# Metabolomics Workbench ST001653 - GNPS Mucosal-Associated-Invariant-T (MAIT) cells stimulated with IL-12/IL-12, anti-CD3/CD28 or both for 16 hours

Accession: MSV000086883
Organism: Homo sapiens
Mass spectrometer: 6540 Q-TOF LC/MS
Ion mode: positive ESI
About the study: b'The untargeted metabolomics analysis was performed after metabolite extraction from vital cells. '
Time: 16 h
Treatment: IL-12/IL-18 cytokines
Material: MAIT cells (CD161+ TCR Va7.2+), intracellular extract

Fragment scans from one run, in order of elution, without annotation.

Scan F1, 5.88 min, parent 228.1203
Mass, Abund
65.0884, 5
72.9369, 92
81.0030, 25
85.0231, 9
90.9015, 38
112.8964, 30
136.9328, 100
136.9805, 6
145.8748, 12
187.2124, 5
212.0499, 33

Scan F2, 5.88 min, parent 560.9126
Mass, Abund
84.0729, 8
136.0618, 16
169.9781, 21
178.2267, 7
301.9033, 99
301.9378, 16
301.9808, 7
347.9162, 14
366.9116, 53
387.0409, 35
387.0673, 21
392.8039, 26
416.4201, 11
453.1849, 6
453.3252, 28
462.1304, 100
480.7364, 55
485.8290, 12
485.8609, 4
499.7129, 91
499.7831, 9
506.6631, 18
508.7543, 22
512.2526, 67
560.9100, 46

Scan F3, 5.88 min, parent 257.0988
Mass, Abund
84.9588, 38
173.1863, 9
198.9320, 100
239.9539, 13

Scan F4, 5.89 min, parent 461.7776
Mass, Abund
87.9462, 19
117.9213, 12
139.0739, 45
139.1061, 5
200.1098, 53
200.1459, 6
246.2191, 9
282.1811, 10
297.7819, 24
307.3429, 5
308.7335, 13
314.8196, 26
351.3732, 19
351.4039, 5
368.7501, 43
400.1825, 100
400.2176, 20
400.2657, 5
406.9909, 4
426.2014, 69
426.2540, 31
447.2190, 6
447.8018, 22

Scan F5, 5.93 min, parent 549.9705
Mass, Abund
96.0015, 15
136.0614, 61
159.9743, 6
207.8634, 6
332.2144, 12
356.8463, 19
365.8138, 7
369.3354, 8
378.8924, 94
398.9183, 11
427.7262, 100
427.8062, 7
439.4353, 62
439.4920, 7
450.7367, 6
465.1271, 16
514.3553, 10
514.8559, 56
520.8431, 32
533.0007, 9
534.0873, 7

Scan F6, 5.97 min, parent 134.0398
Mass, Abund
63.0367, 5
74.0214, 50
79.0511, 4
84.9572, 6
86.0156, 19
92.9001, 100
93.9909, 7
95.8971, 26
102.0111, 31
118.9195, 58

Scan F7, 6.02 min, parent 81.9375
Mass, Abund
72.9375, 87
72.9632, 8
76.5622, 8
76.6248, 11
78.2618, 81
81.9357, 100

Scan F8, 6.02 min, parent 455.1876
Mass, Abund
136.0595, 26
154.0888, 7
159.0558, 52
209.9318, 8
225.9773, 48
236.1971, 13
298.8541, 16
360.2160, 39
380.8096, 15
396.8113, 68
397.7105, 32
399.2782, 45
404.7464, 17
415.7458, 19
447.3746, 8
455.1887, 100

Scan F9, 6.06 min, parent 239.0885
Mass, Abund
83.9751, 33
84.0791, 41
89.8782, 8
91.9388, 5
92.0499, 100
93.8901, 6
118.9196, 24
135.8711, 23
136.9341, 27
138.9791, 11
141.9573, 22
172.8669, 16
192.8704, 34
201.0109, 7
203.8553, 6

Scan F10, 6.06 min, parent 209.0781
Mass, Abund
81.9471, 56
83.9532, 19
110.0709, 71
120.9706, 9
121.9524, 50
122.9655, 92
123.0144, 6
127.9573, 31
132.9036, 55
149.9078, 100
151.9026, 55
152.9789, 53
174.9011, 42
191.9424, 19

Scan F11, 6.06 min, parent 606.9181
Mass, Abund
86.1127, 6
136.0634, 100
137.0632, 59
187.1487, 11
198.1778, 22
219.9023, 10
230.8278, 20
296.2557, 8
298.1330, 5
375.0945, 10
419.4222, 6
446.8836, 46
484.6533, 34
523.9313, 27
529.5645, 7
531.5599, 21
554.7041, 48
561.1372, 11
570.7816, 76
570.8792, 6
591.9189, 14
592.5438, 11

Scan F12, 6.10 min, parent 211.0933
Mass, Abund
84.9587, 100
84.9992, 4
93.8966, 18
106.9511, 60
118.9189, 44
120.9518, 27
138.9625, 15
139.1711, 27
141.0662, 8
152.9756, 84
152.9983, 21
153.0282, 7
166.9350, 12
169.9125, 15
206.8266, 60
206.8631, 11
206.8832, 8

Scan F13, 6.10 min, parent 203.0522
Mass, Abund
84.0784, 100
84.0975, 14
84.1191, 4
96.9600, 83
96.9962, 7
101.1134, 40
112.0019, 15
113.1350, 21
116.9616, 37
120.9515, 41
120.9779, 6
121.0507, 42
121.1391, 6
142.8839, 5
158.8972, 30
189.1582, 5
195.1350, 27

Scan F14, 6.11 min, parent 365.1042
Mass, Abund
100.0975, 9
126.0146, 21
136.0602, 5
164.1906, 29
202.9641, 22
202.9803, 8
203.0491, 45
203.1124, 4
203.9613, 26
232.1243, 34
246.9286, 66
270.8430, 23
287.7988, 100
287.8763, 9
329.1593, 64

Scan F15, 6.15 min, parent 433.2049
Mass, Abund
85.0395, 71
201.1027, 69
201.1488, 4
221.8170, 80
221.8500, 11
230.7809, 44
243.1226, 18
269.8589, 100
276.8359, 34
289.0844, 40
333.8628, 57
337.9628, 60
338.0092, 6
344.7851, 14
397.7636, 29

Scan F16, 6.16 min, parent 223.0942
Mass, Abund
109.9664, 27
132.8835, 66
132.9018, 99
138.9729, 100
139.0039, 10
139.0208, 5
141.9335, 64
141.9725, 10
144.9409, 69
144.9895, 5
156.8881, 45
156.9130, 12
179.9109, 27
191.9429, 8
202.1042, 66
210.9113, 67
210.9514, 7

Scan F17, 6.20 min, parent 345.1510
Mass, Abund
97.0262, 41
136.0639, 100
136.9323, 33
175.1249, 21
211.7943, 33
211.8233, 7
233.8538, 24
245.8125, 62
247.8105, 37
259.0491, 8
260.3066, 56
276.9238, 25
278.8158, 64
278.8597, 9
279.8741, 60
280.2947, 18
287.8018, 22
326.8491, 22

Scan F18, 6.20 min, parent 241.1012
Mass, Abund
84.9579, 29
84.9923, 14
92.0476, 42
95.0144, 30
114.9854, 10
137.0616, 41
139.9811, 7
144.1009, 100
144.1538, 6
179.9751, 59
180.0241, 5
184.7995, 10
184.8168, 4

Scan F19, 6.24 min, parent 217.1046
Mass, Abund
85.0638, 62
85.0886, 5
112.9899, 62
132.9712, 19
136.9236, 27
170.8978, 28
171.0287, 100
171.1003, 4
176.1131, 47
198.9279, 27
217.1079, 30

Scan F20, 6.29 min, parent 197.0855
Mass, Abund
72.9349, 29
79.9156, 24
84.9547, 22
106.8669, 5
113.9627, 27
114.0410, 17
116.9764, 64
120.9499, 100
120.9706, 30
122.1425, 22
123.0655, 15
126.0509, 13
132.9012, 74
132.9320, 6
138.9638, 63
157.9619, 42
181.0643, 85

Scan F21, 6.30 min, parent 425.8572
Mass, Abund
136.0612, 100
136.1146, 7
200.9313, 40
232.9329, 20
250.9699, 11
259.8001, 40
287.1410, 7
305.0994, 11
313.3775, 58
320.9306, 47
321.0914, 6
333.3059, 28
345.7570, 17
358.7834, 62
358.8311, 8
367.7679, 9
368.8300, 33
379.9207, 5
404.0699, 37
409.7346, 9

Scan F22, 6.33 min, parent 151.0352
Mass, Abund
65.9413, 48
65.9616, 6
66.0188, 62
67.0529, 30
68.9819, 100
104.9577, 66
110.0087, 74
133.9122, 17
134.9002, 9
135.0275, 43
136.0310, 10

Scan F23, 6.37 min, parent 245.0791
Mass, Abund
118.9179, 63
144.9506, 100
156.9401, 11
175.9877, 90
176.0141, 17
176.0411, 5
205.0558, 26
206.1547, 17
208.8964, 71

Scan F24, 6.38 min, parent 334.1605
Mass, Abund
86.0953, 71
130.0490, 36
135.0557, 32
155.0965, 8
167.1370, 6
174.1322, 100
174.1861, 7
210.8584, 26
210.8907, 5
218.9053, 14
228.8727, 68
228.9339, 5
254.8442, 49
259.8941, 25
260.8313, 7
269.0079, 23
277.7895, 53
279.9355, 4
307.2362, 5

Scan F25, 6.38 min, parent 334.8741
Mass, Abund
154.9580, 4
213.2582, 78
219.1341, 76
219.1933, 7
231.7690, 6
258.3257, 35
271.0193, 100
271.0718, 10
273.8326, 6
276.8259, 74
276.8763, 7
281.7980, 55
286.7871, 32
299.0174, 34
310.2417, 9

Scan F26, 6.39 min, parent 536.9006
Mass, Abund
80.8927, 11
97.0282, 76
97.0692, 5
136.0607, 100
265.7936, 4
274.1436, 5
376.3026, 17
385.2184, 49
396.6693, 7
419.9417, 4
437.1128, 20
444.7391, 21
445.3976, 8
464.7343, 53
464.7899, 6
484.6902, 20
506.4873, 6

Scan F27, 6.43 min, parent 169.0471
Mass, Abund
84.9573, 18
86.0176, 100
86.0472, 9
88.9086, 44
88.9517, 70
89.9379, 41
93.0711, 99
93.1103, 7
93.9723, 33
94.9661, 25
96.9379, 13
104.9579, 92
110.1283, 7
115.9415, 37
125.0678, 12
125.0841, 4
153.9837, 71
154.0365, 6

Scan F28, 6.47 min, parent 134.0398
Mass, Abund
60.9859, 100
67.9230, 20
75.0012, 87
75.0370, 5
77.0388, 58
92.9024, 54
93.1161, 4

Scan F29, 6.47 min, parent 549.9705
Mass, Abund
80.9454, 98
97.0288, 65
97.0580, 6
97.0748, 5
136.0597, 100
232.0785, 51
232.1102, 7
244.0634, 10
290.7811, 4
317.8082, 12
392.6731, 31
393.7682, 60
393.8259, 8
405.7612, 74
417.4316, 23
426.3946, 15
444.3189, 12
451.5425, 43
452.4665, 8
477.7254, 24
490.7895, 52
514.9476, 24
531.9541, 41
532.0189, 5
549.9678, 20

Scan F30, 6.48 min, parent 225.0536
Mass, Abund
96.9597, 50
113.0579, 4
143.9148, 9
144.8691, 45
156.8910, 40
169.0029, 83
177.9756, 12
180.8747, 6
208.8761, 100
208.9151, 5

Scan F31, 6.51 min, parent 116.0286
Mass, Abund
60.9847, 42
65.0383, 43
71.0278, 14
72.9357, 23
72.9859, 100
73.0093, 7
73.0238, 6
74.9286, 43

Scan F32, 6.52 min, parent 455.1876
Mass, Abund
60.0452, 100
60.0796, 9
123.0529, 15
178.0702, 41
192.0484, 26
192.0806, 6
312.2323, 6
351.7091, 4
360.8213, 38
362.7426, 48
366.0813, 5
386.7643, 27
398.9024, 30
418.8515, 56
427.7912, 22
455.1829, 21

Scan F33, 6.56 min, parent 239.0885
Mass, Abund
84.9584, 90
96.0807, 19
108.9633, 20
131.9270, 54
131.9553, 4
136.9870, 60
138.9829, 100
139.0174, 7
156.8699, 29
156.8896, 45
156.9941, 27
169.8824, 32
172.8634, 42
181.1460, 12
182.9753, 88
200.0542, 10
219.0103, 20

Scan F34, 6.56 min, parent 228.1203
Mass, Abund
84.9582, 100
143.9400, 15
145.9108, 36
152.0588, 84
152.0923, 8
156.9326, 34
182.9311, 33
182.9509, 7
183.0853, 19
184.0108, 14
188.8797, 76
188.9378, 5
200.9445, 98
210.8800, 63
210.9413, 4
212.9413, 58

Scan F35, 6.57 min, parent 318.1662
Mass, Abund
87.0981, 75
127.0685, 10
164.0668, 100
164.1192, 7
172.9606, 27
189.1219, 15
235.8323, 68
238.8305, 51
238.8687, 6
242.7743, 31
250.1234, 30
250.3035, 14
272.8488, 27

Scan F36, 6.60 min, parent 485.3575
Mass, Abund
184.1683, 100
229.9170, 12
285.1794, 22
285.2223, 4
325.0482, 12
426.8362, 6
430.7860, 8
442.8341, 6
451.7489, 7
485.3622, 21

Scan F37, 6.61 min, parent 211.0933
Mass, Abund
72.9367, 92
96.9597, 43
97.9686, 50
118.0577, 25
122.9687, 100
124.9612, 23
138.9637, 84
152.9768, 5
166.0994, 5
174.1494, 13
174.8759, 63
174.9352, 6

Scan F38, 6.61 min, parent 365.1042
Mass, Abund
91.0598, 15
174.8803, 5
197.9088, 100
197.9641, 6
214.8499, 8
229.7664, 6
229.8340, 40
236.8498, 23
280.8683, 35
302.8103, 31
306.9232, 68
307.8315, 59
312.8297, 8
324.8365, 15
352.8178, 28
358.7877, 15
365.0999, 16

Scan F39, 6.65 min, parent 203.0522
Mass, Abund
60.0420, 87
76.0755, 91
76.0941, 23
85.0639, 99
98.9731, 19
102.0913, 62
111.9754, 11
122.9693, 56
123.9892, 8
132.8999, 100
138.9625, 48
148.0714, 56
151.0534, 21
161.9204, 16
171.8292, 32

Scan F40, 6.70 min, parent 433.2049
Mass, Abund
106.8524, 40
113.8957, 11
117.0266, 7
136.0626, 63
144.0152, 9
159.8592, 21
161.0234, 100
161.0590, 8
189.0302, 50
197.0791, 69
209.8452, 44
258.9248, 11
283.8611, 44
285.1029, 24
290.8805, 8
305.1556, 83
305.2027, 10
334.7990, 54
334.8574, 8
378.8429, 23
408.4152, 10

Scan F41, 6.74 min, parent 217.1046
Mass, Abund
62.9815, 89
63.0109, 8
109.9761, 75
115.0067, 51
139.8332, 14
157.8948, 38
173.0452, 100
173.1865, 11
174.8697, 72
174.9042, 6
187.0139, 53
198.9318, 68
202.9594, 47
217.1075, 74

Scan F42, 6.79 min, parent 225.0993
Mass, Abund
95.0839, 20
98.9427, 47
111.9798, 31
111.9993, 5
143.0403, 100
143.0648, 11
143.0846, 4
163.9208, 63
166.9980, 30

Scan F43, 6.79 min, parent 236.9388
Mass, Abund
85.0876, 18
86.0935, 100
138.9651, 23
147.9839, 85
148.0139, 11
148.0326, 8
148.8395, 49
148.8774, 7
153.9089, 41
156.8884, 24
191.1271, 13
193.2299, 6
201.8847, 9
220.0751, 4

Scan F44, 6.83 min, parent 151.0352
Mass, Abund
66.0191, 56
68.9313, 22
68.9822, 100
69.9825, 48
71.9298, 33
83.0859, 17
105.9532, 19
110.0095, 16

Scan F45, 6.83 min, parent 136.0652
Mass, Abund
67.9328, 44
81.9366, 89
93.0567, 14
94.0644, 18
96.9352, 26
97.0365, 13
119.0308, 10
119.0419, 5
121.0393, 100
121.0825, 8

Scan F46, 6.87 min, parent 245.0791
Mass, Abund
69.9844, 84
96.0460, 14
101.9603, 73
101.9889, 5
164.8540, 28
181.9195, 19
184.0702, 10
186.9106, 37
196.9765, 21
200.9172, 100
202.1913, 40
227.9403, 99

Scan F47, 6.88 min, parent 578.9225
Mass, Abund
178.0693, 100
231.0708, 28
259.8229, 19
390.8826, 21
425.8629, 13
426.0185, 19
426.1170, 16
447.1137, 66
466.8293, 47
533.2607, 68
533.5634, 25
545.8889, 52
560.9155, 71

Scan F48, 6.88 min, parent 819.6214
Mass, Abund
125.0224, 100
125.0727, 7
303.6674, 11
305.3121, 10
350.1298, 18
442.9919, 4
572.0588, 16
618.6606, 34
676.3602, 19
713.8045, 9
784.7018, 37
785.5188, 16
806.3537, 6

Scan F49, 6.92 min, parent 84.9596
Mass, Abund
84.9112, 100
84.9451, 6

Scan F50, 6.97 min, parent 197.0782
Mass, Abund
84.9597, 100
94.9975, 6
100.9429, 42
120.9516, 5
127.8909, 67
134.0963, 32
134.8917, 18
138.9615, 26
139.9622, 56
155.0841, 20
157.9184, 6

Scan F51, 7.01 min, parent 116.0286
Mass, Abund
62.9820, 100
63.0051, 8
63.0280, 4
74.9295, 70
75.0035, 57
102.9295, 8
